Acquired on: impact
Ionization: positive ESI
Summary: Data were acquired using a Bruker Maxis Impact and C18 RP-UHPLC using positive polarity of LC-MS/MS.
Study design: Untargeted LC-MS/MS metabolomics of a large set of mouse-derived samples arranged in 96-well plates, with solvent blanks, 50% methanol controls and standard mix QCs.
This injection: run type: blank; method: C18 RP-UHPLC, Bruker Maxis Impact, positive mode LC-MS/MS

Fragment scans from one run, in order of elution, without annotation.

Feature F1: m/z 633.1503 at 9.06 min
strong (>30%): 633.1494
medium (5-30%): 287.0091 297.0836 299.0598 300.0646 301.0602 355.0724 356.0752 357.0692
weak (<5%): 149.0456 223.0641 285.0131 286.0100 358.0674 361.0219 373.1073 374.0995

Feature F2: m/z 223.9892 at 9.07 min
strong (>30%): 191.0003 207.0326 209.0108
medium (5-30%): 96.9364 102.9485 130.9444 132.9585 155.9734 169.0340 169.9520 187.9613 192.0049 208.0317 210.0097 211.0069

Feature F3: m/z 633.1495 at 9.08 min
strong (>30%): 633.1489
medium (5-30%): 223.0622 225.0568 299.0623 355.0706 356.0701 357.0677 358.0697
weak (<5%): 73.0477 149.0440 167.0527 207.0281 224.0656 226.0431 227.0419 283.0446 285.0087 286.0164 287.0090 288.0042 297.0890 300.0627 301.0607 302.0610 359.0271 359.0657 360.0274 361.0242 371.1007 372.1038 373.0978 374.0982 376.0796 431.0863

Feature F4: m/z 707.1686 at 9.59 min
strong (>30%): 707.1701
medium (5-30%): 223.0624 355.0666 357.0672
weak (<5%): 224.0651 225.0491 226.0387 281.0536 285.0056 286.0118 299.0605 300.0619 301.0523 356.0734 358.0723 359.0316 359.0628 360.0279 361.0269 362.0280 372.0963 373.0897 431.0882

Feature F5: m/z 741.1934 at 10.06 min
strong (>30%): 149.0439 167.0547 239.0943 299.0620 359.0259 415.0360
medium (5-30%): 147.0649 221.0844 225.0423 240.0948 281.0526 282.0516 285.0086 300.0665 301.0570 326.9691 341.0196 342.0203 343.0116 344.9762 346.9725 355.0730 360.0302 361.0273 363.0310 416.0377 429.0851 503.1121
weak (<5%): 223.0792 345.9714

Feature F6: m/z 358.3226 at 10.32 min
strong (>30%): 219.1743
medium (5-30%): 115.9630 161.0962 203.1417 205.1589 217.1616 220.1780 273.2209 343.3008
weak (<5%): 163.1094 189.1277 204.1440 233.1940 245.1902

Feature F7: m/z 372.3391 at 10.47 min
strong (>30%): 233.1896
medium (5-30%): 217.1596 234.1913
weak (<5%): 177.1267 189.1270 218.1600 232.1850 287.2331

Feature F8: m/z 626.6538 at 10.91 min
strong (>30%): 623.0318 624.0352
medium (5-30%): 190.8996 393.9699 476.9978 541.0091 542.0139 559.0120 622.0228 625.0370
weak (<5%): 246.9211 478.9893

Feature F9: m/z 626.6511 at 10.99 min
strong (>30%): 623.0315 624.0341
medium (5-30%): 190.9017 191.9026 478.9888 540.0049 541.0076 542.0036 559.0259 625.0337
